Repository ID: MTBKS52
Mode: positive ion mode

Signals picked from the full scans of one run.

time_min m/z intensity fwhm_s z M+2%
2.65 171.995 1.0e1 3 - -
2.66 169.981 1.2e1 6 - -
2.66 115.968 1.7e1 4 - -
2.67 281.143 5.0e1 4 - -
2.67 126.962 8.1e0 14 - -
2.68 158.006 2.7e1 13 - -
2.69 145.938 2.0e1 4 - -
2.69 112.960 1.5e1 4 - -
2.69 182.966 1.5e1 8 - -
2.69 100.516 7.1e0 4 - -
2.70 102.092 6.1e0 7 - -
2.71 154.999 1.2e1 4 - -
2.72 286.173 6.1e0 5 - -
2.74 145.935 1.4e1 4 - -
2.76 143.961 1.1e1 3 - -
2.77 143.957 1.0e1 6 - -
2.77 111.987 1.7e1 7 - -
2.77 117.943 1.2e1 7 - -
2.78 404.125 2.2e1 3 - -
2.78 182.971 1.6e1 6 - -
2.78 184.973 1.2e1 3 - -
2.78 112.081 7.1e0 3 - -
2.78 142.963 7.1e0 5 - -
2.78 120.084 6.1e0 4 - -
2.79 308.085 1.9e1 5 - -
2.79 171.991 9.9e0 4 - -
2.80 126.969 7.1e0 3 - -
2.82 110.024 1.1e1 6 - -
2.82 112.957 7.1e0 7 - -
2.83 138.057 6.1e0 2 - -
2.84 275.873 9.1e0 3 - -
2.85 259.037 2.6e1 3 - -
2.85 172.000 8.1e0 6 - -
2.85 100.517 7.1e0 4 - -
2.88 110.023 1.2e1 5 - -
2.88 116.081 6.1e0 4 - -
2.90 137.974 9.1e0 5 - -
2.91 112.968 9.0e0 4 - -
2.93 115.965 1.3e1 3 - -
2.93 115.971 1.7e1 9 - -
2.93 102.019 1.5e1 6 - -
2.94 158.006 3.7e1 10 - -
2.96 332.208 1.2e1 3 - -
2.96 185.171 6.1e0 3 - -
2.97 130.015 1.3e1 3 - -
2.98 112.964 1.3e1 10 - -
2.99 158.004 3.4e1 2 - -
2.99 114.975 1.8e1 13 - -
2.99 171.996 1.1e1 4 - -
2.99 137.992 5.2e0 4 - -
3.02 130.010 1.8e1 7 - -
3.03 112.022 1.0e1 5 - -
3.03 139.996 5.1e0 4 - -
3.04 158.009 3.1e1 11 - -
3.04 156.964 1.0e1 6 - -
3.06 102.018 1.3e1 4 - -
3.08 158.005 3.7e1 16 - -
3.08 115.969 2.1e1 2 - -
3.08 236.934 8.5e0 8 - -
3.08 171.158 5.1e0 4 - -
3.09 137.968 6.7e0 6 - -
3.09 149.957 6.1e0 5 - -
3.09 275.886 6.1e0 3 - -
3.10 169.981 1.5e1 6 - -
3.10 143.965 1.0e1 4 - -
3.10 237.942 7.1e0 2 - -
3.10 229.151 3.9e1 7 - -
3.12 111.992 1.6e1 3 - -
3.15 143.043 7.9e0 15 - -
3.15 124.960 6.1e0 3 - -
3.15 700.119 2.0e1 3 - -
3.17 186.960 4.3e1 4 - -
3.17 114.976 1.6e1 6 - -
3.20 206.102 4.2e1 3 - -
3.20 112.966 1.4e1 7 - -
3.21 192.068 2.1e1 3 - -
3.22 169.975 1.8e1 5 - -
3.22 143.956 8.1e0 3 - -
3.23 307.162 3.8e1 4 - -
3.23 483.027 3.1e1 4 - -
3.23 113.064 1.6e1 3 - -
3.23 102.101 6.1e0 4 - -
3.24 138.974 5.1e0 4 - -
3.25 110.024 1.3e1 10 - -
3.25 126.969 7.1e0 7 - -
3.26 158.002 3.1e1 4 - -
3.26 111.025 2.9e1 30 - -
3.26 130.012 1.5e1 15 - -
3.30 186.955 3.7e1 4 - -
3.30 102.021 1.6e1 6 - -
3.30 114.977 1.3e1 6 - -
3.30 149.954 6.1e0 5 - -
3.31 359.213 4.3e1 3 - -
3.32 145.933 1.4e1 4 - -
3.34 117.944 1.1e1 5 - -
3.35 757.159 2.5e1 3 - -
3.36 186.960 4.3e1 5 - -
3.36 102.017 1.3e1 9 - -
3.37 171.147 6.1e0 4 - -
3.37 916.151 8.7e0 4 - -
3.37 190.055 6.1e0 3 - -
3.38 145.933 1.5e1 2 - -
3.38 143.041 8.9e0 3 - -
3.39 139.961 6.1e0 4 - -
3.39 149.964 6.1e0 3 - -
3.40 158.005 3.5e1 15 - -
3.40 599.131 1.9e1 3 - -
3.41 130.010 1.5e1 7 - -
3.41 156.964 1.3e1 7 - -
3.42 236.934 1.2e1 6 - -
3.42 111.989 1.5e1 4 - -
3.42 126.974 6.1e0 6 - -
3.44 100.513 9.1e0 8 - -
3.44 142.969 6.1e0 4 - -
3.45 112.020 1.4e1 9 - -
3.47 116.982 9.1e0 3 - -
3.47 147.047 7.1e0 5 - -
3.48 114.979 1.5e1 3 - -
3.49 102.021 1.6e1 7 - -
3.50 126.967 6.1e0 4 - -
3.51 110.025 1.7e1 8 - -
3.52 159.969 1.2e1 5 - -
3.53 275.888 1.0e1 5 - -
3.54 145.936 1.6e1 9 - -
3.54 169.980 1.5e1 5 - -
3.54 111.992 1.4e1 4 - -
3.54 117.943 8.4e0 5 - -
3.55 117.098 2.0e1 3 - -
3.55 332.031 1.5e1 3 - -
3.56 438.161 1.7e1 4 - -
3.57 457.094 1.3e1 5 - -
3.58 143.042 7.0e0 9 - -
3.59 115.973 1.5e1 11 - -
3.60 585.124 2.9e1 2 - -
3.60 614.105 2.7e1 4 - -
3.60 597.116 1.9e1 6 - -
3.60 653.087 8.1e0 6 - -
3.60 100.515 6.9e0 8 - -
3.61 608.567 3.3e1 2 - -
3.62 141.966 4.6e1 3 - -
3.62 693.036 3.4e1 4 - -
3.62 158.010 2.7e1 3 - -
3.64 438.165 2.2e1 3 - -
3.64 130.165 1.5e1 3 - -
3.64 177.058 3.4e1 4 - -
3.64 186.960 3.3e1 8 - -
3.66 449.083 3.0e1 3 - -
3.67 142.959 6.1e0 3 - -
3.68 111.023 2.7e1 14 - -
3.68 102.095 8.1e0 5 - -
3.69 126.969 8.1e0 5 - -
3.70 147.045 8.1e0 4 - -
3.74 156.970 1.2e1 3 - -
3.75 110.025 1.4e1 13 - -
3.75 112.974 8.6e0 3 - -
3.75 100.513 8.1e0 9 - -
3.76 169.980 1.4e1 6 - -
3.77 112.022 1.5e1 10 - -
3.78 143.040 8.1e0 3 - -
3.79 111.986 2.4e1 9 - -
3.80 614.110 2.1e1 3 - -
3.81 607.556 3.4e1 5 - -
3.81 112.964 1.2e1 8 - -
3.81 115.967 1.2e1 5 - -
3.81 680.022 5.1e1 6 - -
3.81 724.005 1.3e1 4 - -
3.81 461.092 1.1e1 4 - -
3.82 139.969 8.1e0 3 - -
3.82 142.968 7.1e0 3 - -
3.82 102.098 7.1e0 8 - -
3.82 343.143 7.1e0 3 - -
3.83 130.013 1.2e1 4 - -
3.84 159.966 1.6e1 8 - -
3.84 671.024 5.1e0 4 - -
3.85 338.535 3.3e1 5 - -
3.85 186.958 3.1e1 5 - -
3.85 408.158 2.8e1 2 - -
3.85 318.023 1.8e1 3 - -
3.86 1214.114 4.7e1 3 - -
3.86 597.115 3.3e1 6 - -
3.86 725.009 1.1e1 5 - -
3.86 1164.215 8.1e0 3 - -
3.86 579.103 5.0e1 7 - -
3.86 1215.100 3.7e1 6 - -
3.86 609.072 2.5e1 3 - -
3.86 1741.307 1.3e1 5 - -
3.88 615.086 1.3e1 2 - -
3.88 184.979 6.1e0 4 - -
3.89 102.021 1.6e1 5 - -
3.89 349.129 6.1e0 7 - -
3.90 158.008 3.1e1 8 - -
3.91 723.044 4.6e1 3 - -
3.92 616.685 2.2e1 3 - -
3.92 100.511 9.1e0 4 - -
3.92 450.081 3.9e1 4 - -
3.92 209.154 3.2e1 4 - -
3.92 649.081 1.8e1 3 - -
3.92 1223.231 1.5e1 3 - -
3.93 644.116 3.8e1 2 - -
3.93 333.024 2.5e1 5 - -
